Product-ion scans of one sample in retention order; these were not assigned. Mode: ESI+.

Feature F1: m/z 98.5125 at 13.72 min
very strong: 87.0040, 96.0101

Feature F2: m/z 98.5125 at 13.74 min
very strong: 87.0045, 96.0100
weak: 77.9995, 86.0062, 95.0106

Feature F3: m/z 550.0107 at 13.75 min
very strong: 526.9926
medium: 115.9604, 133.9698, 247.9345, 527.4966, 538.4977
weak: 113.9639, 117.9601, 151.9801, 246.9251, 525.9941, 526.4968, 526.9052, 538.9954, 545.9563

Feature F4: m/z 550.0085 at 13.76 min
very strong: 526.9929
medium: 133.9707, 527.4935, 538.4977
weak: 113.9630, 115.9581, 117.9597, 184.9500, 247.9336, 321.9286, 525.9943, 526.4899

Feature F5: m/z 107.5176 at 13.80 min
very strong: 86.0071
strong: 87.0046, 95.0120, 96.0098
medium: 77.0028, 78.9966, 90.9472, 97.9520, 98.0132, 106.0115

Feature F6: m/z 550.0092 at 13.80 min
very strong: 526.9943
medium: 115.9592, 133.9708, 527.4963, 538.5034
weak: 151.9814, 245.9377, 247.9329, 525.9938, 526.4935, 528.0058, 539.0041

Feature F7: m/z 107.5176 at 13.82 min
very strong: 95.0133
strong: 86.0021, 86.0302, 87.0053
medium: 88.9543, 90.9457, 98.0137, 99.0118, 104.0184

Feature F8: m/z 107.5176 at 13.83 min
very strong: 86.0071
strong: 87.0033, 95.0117, 96.0106, 104.0176
medium: 81.0345, 85.9448, 88.9513, 89.9654, 94.0147

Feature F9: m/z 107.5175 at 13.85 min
very strong: 86.0072, 87.0051, 95.0124
medium: 76.9987, 89.9680, 95.9958, 96.0092, 97.0084, 98.0134, 106.0099

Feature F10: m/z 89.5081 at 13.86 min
very strong: 87.0047
weak: 77.9993, 86.0065

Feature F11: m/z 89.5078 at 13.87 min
very strong: 87.0048
weak: 77.9986, 86.0076

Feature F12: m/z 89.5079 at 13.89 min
very strong: 87.0047
weak: 86.0067

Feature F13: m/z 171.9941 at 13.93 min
very strong: 148.9783
strong: 130.9678, 148.0191, 150.0133
medium: 107.9504, 122.9659, 125.0032, 125.9633, 129.9856, 130.0084, 131.9304, 132.0038, 132.9702, 137.9706, 149.0202, 149.9417, 159.9705, 170.0506
weak: 145.9699, 150.9666, 153.9917, 154.9651

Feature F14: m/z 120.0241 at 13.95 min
very strong: 108.0155
medium: 96.0064
weak: 113.9634, 120.0229

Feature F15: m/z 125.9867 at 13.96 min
very strong: 84.9599
medium: 116.9708
weak: 74.9369, 88.9455, 98.0594, 108.9559, 112.9756, 115.9614, 123.0269, 125.9831

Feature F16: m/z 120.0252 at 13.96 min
very strong: 108.0159
weak: 99.0112, 111.9701, 113.9640

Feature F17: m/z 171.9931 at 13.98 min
very strong: 148.9779
strong: 130.9645, 148.0216, 150.0142
medium: 89.9385, 107.9494, 113.9632, 122.0186, 125.0962, 130.0091, 130.9406, 132.0022, 132.9558, 149.0215, 149.9390, 159.9691, 163.9714
weak: 90.9027, 121.9756, 138.9679, 149.9698, 158.9604

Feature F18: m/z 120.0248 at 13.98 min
very strong: 108.0152
medium: 97.0100, 113.9623
weak: 90.9494, 99.0091, 111.9691

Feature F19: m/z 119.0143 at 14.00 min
very strong: 108.0157
medium: 107.0168, 113.9653
weak: 87.9678, 91.9643, 99.0101, 107.9768, 112.9833, 119.0135

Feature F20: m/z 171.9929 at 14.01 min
very strong: 148.9768, 150.0134
strong: 149.9394
medium: 99.9649, 102.9449, 126.9622, 129.9804, 130.0063, 130.9673, 131.9288, 131.9770, 132.0052, 148.0145, 149.9771, 150.9460, 154.9681
weak: 85.9421, 101.0064, 125.9555, 142.9717, 147.9417, 159.9691

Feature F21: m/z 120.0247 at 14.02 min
very strong: 108.0150
medium: 110.0139, 112.9780, 113.9642
weak: 96.0055, 99.0099, 108.9562, 112.9925

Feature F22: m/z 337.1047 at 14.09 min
very strong: 337.1033
medium: 117.9749, 132.9713, 167.0593, 207.8578, 208.8833, 260.0994, 289.8791, 294.9003, 306.3332, 311.9113, 314.3539, 316.8661, 330.8296
weak: 150.9798, 151.0206, 224.8735, 270.9013, 306.9496, 312.9013, 317.3935, 333.8964

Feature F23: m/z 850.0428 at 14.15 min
very strong: 808.0000
strong: 850.0396
medium: 175.9900, 431.9538, 478.7941, 486.2613, 655.9788, 736.2338, 808.9946
weak: 215.9756, 232.9271, 363.8015, 432.9264, 512.7861, 563.9606, 583.9498, 641.6892, 694.9846, 726.4213, 729.6481, 749.1592, 758.6069

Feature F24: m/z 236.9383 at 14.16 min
very strong: 213.9231
strong: 203.9402, 231.9312
medium: 169.9313, 184.9174, 185.9299, 193.2302, 208.0191, 232.9438, 236.9398
weak: 168.9261, 170.9067, 179.9288, 183.9025, 195.9139, 196.9385, 206.9168, 209.0190, 212.9439, 215.8768, 227.9368, 233.9157

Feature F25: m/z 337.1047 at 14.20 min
very strong: 337.1019
medium: 171.8737, 208.8804, 220.9322, 228.9146, 273.8712, 277.2077, 277.8931, 314.1436, 332.8663
weak: 137.0589, 162.8828, 234.8998, 251.8684, 258.9540, 268.8594, 268.9211, 291.8716, 292.8926, 295.8953, 309.9121, 315.8889

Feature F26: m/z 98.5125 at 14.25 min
very strong: 87.0042, 96.0093
medium: 95.0122
weak: 95.9893

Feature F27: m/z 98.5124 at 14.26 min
very strong: 87.0048, 96.0097
medium: 77.9973, 86.0079, 95.0104
weak: 77.0048, 87.0743, 88.9559, 90.9473, 95.9855

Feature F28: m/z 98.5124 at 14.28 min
very strong: 96.0084
strong: 87.0039
medium: 90.9446
weak: 85.9607, 90.0080, 95.0142, 96.9801

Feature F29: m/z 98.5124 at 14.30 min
very strong: 87.0037
medium: 87.0523, 87.0666, 90.9490, 96.0097
weak: 82.9955, 86.0100, 97.0069

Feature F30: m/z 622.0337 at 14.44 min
very strong: 622.0248
medium: 475.9884
weak: 184.9777, 210.9128, 230.9265, 245.9346, 247.9320, 248.9268, 252.9290, 270.0012, 331.9528, 334.9326, 344.9504, 358.7916, 373.8277, 397.9670, 477.9873, 534.7307, 540.0148, 558.0085, 579.1094, 593.2747

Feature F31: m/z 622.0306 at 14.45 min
very strong: 622.0291
medium: 415.9704, 540.0125
weak: 131.9581, 158.9536, 207.9391, 212.9106, 215.8930, 271.9240, 282.8430, 329.9596, 331.9553, 333.9479, 353.9675, 403.7870, 404.1604, 411.9883, 477.9934, 525.7464, 527.6159, 530.8967, 558.0244

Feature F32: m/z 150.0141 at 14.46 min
very strong: 150.0163
strong: 132.0031
medium: 76.9171, 128.0159, 140.9521, 145.0069, 146.0052
weak: 98.9978, 110.0087, 136.9944

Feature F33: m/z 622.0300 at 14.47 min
very strong: 622.0269
medium: 331.9564, 540.0134
weak: 83.0186, 204.9770, 246.9187, 247.9308, 269.9355, 285.9127, 285.9457, 289.9205, 289.9431, 329.9700, 410.2369, 412.3134, 417.8225, 463.9096, 502.9571, 549.8675, 557.8083, 558.0040, 572.4168

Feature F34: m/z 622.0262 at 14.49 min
very strong: 622.0273
weak: 185.0286, 226.9796, 285.9496, 286.9245, 288.9824, 290.9808, 309.9557, 310.8338, 311.9539, 330.9596, 349.9175, 356.2827, 395.9359, 446.7572, 456.9920, 467.0278, 478.0000, 486.1288, 512.8486, 516.6147, 518.7751

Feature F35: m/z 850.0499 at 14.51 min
very strong: 808.0029
strong: 809.0044
medium: 256.9035, 701.5451, 850.0448
weak: 83.0144, 151.9902, 245.9313, 248.9217, 267.0112, 297.9332, 299.9100, 411.9453, 521.7789, 543.9464, 583.9918, 594.3258, 631.8168, 672.8359, 675.9693, 739.1605, 848.0383

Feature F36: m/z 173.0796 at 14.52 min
very strong: 150.0145
strong: 173.0770
medium: 84.9657, 86.0961, 89.0249, 108.9101, 114.0381, 122.0205, 127.9796, 132.9611, 148.9762, 149.9301, 154.9662
weak: 102.9733, 121.9948, 132.0033, 148.9366, 151.9761, 156.9648, 162.0078, 167.9518, 168.0222

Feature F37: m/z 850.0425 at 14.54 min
very strong: 808.0009
strong: 809.0028, 850.0487
medium: 243.9452
weak: 166.0246, 227.9251, 237.9306, 247.9347, 297.9338, 411.8912, 429.9599, 451.9604, 470.8366, 543.9642, 556.7715, 563.9741, 578.7479, 612.7866, 675.9588, 677.7584, 694.0222, 698.6201

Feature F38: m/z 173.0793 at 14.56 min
very strong: 150.0126
medium: 125.9870, 132.0033, 148.9746, 149.9768, 173.0790
weak: 84.9617, 102.9724, 104.9605, 106.0265, 113.9599, 130.9690, 132.9536, 143.9984, 144.9760, 149.9514, 150.9725, 151.9605, 161.9637

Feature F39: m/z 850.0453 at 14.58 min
very strong: 807.9989
medium: 299.9282, 675.9817
weak: 153.0038, 166.0244, 319.8712, 346.9662, 384.7851, 397.3267, 411.9310, 479.9864, 485.8162, 543.7841, 583.9911, 593.6681, 697.0098, 717.7126, 731.6771, 743.7908, 807.8455, 807.8969, 808.9438

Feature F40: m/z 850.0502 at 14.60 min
very strong: 807.9987
strong: 850.0453
medium: 245.9373, 473.1831, 524.9840, 675.9833, 809.0063
weak: 175.0337, 254.9756, 331.8495, 342.9197, 348.9816, 349.9848, 444.8191, 672.3176, 677.9758, 693.9869, 698.6783, 717.2054, 769.0761, 786.8382, 807.6522

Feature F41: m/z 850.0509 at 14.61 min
very strong: 808.0040
strong: 850.0463
medium: 359.9491, 543.9786, 563.9593, 646.6994, 655.9739, 693.9813, 807.9308, 809.0124
weak: 143.0495, 155.9885, 511.6921, 553.9901, 570.6990, 615.9806, 635.9568, 654.9021, 656.6823, 711.4018, 728.5456, 807.7717

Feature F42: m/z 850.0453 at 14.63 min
very strong: 808.0024
strong: 850.0428
medium: 809.0084
weak: 83.0222, 214.8327, 225.0147, 267.9381, 293.9117, 299.9252, 370.9775, 387.8707, 431.9614, 491.9708, 531.7869, 537.7203, 557.6822, 622.7047, 675.7849, 675.9683, 687.5078, 688.1945, 807.9151

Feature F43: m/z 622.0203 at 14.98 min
very strong: 269.9409, 309.9513, 331.9596
strong: 103.0105, 149.9456, 204.9775, 206.9739, 208.9279, 243.9412, 245.9409, 246.9085, 247.9394, 264.9313, 268.9898, 272.9164, 287.9432, 288.9508, 305.9624, 329.9555, 351.9593, 455.9961, 477.9743

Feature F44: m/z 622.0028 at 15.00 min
very strong: 250.9115, 254.9284, 287.9513
strong: 94.9893, 151.9422, 191.9523, 243.9378, 247.9503, 248.9148, 255.9306, 268.9110, 269.9378, 334.9323, 341.7947, 352.9664, 353.9287, 373.9528, 396.9427, 414.9537, 433.9871, 484.8005, 540.0026

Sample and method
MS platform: maXis
Run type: blank
Study: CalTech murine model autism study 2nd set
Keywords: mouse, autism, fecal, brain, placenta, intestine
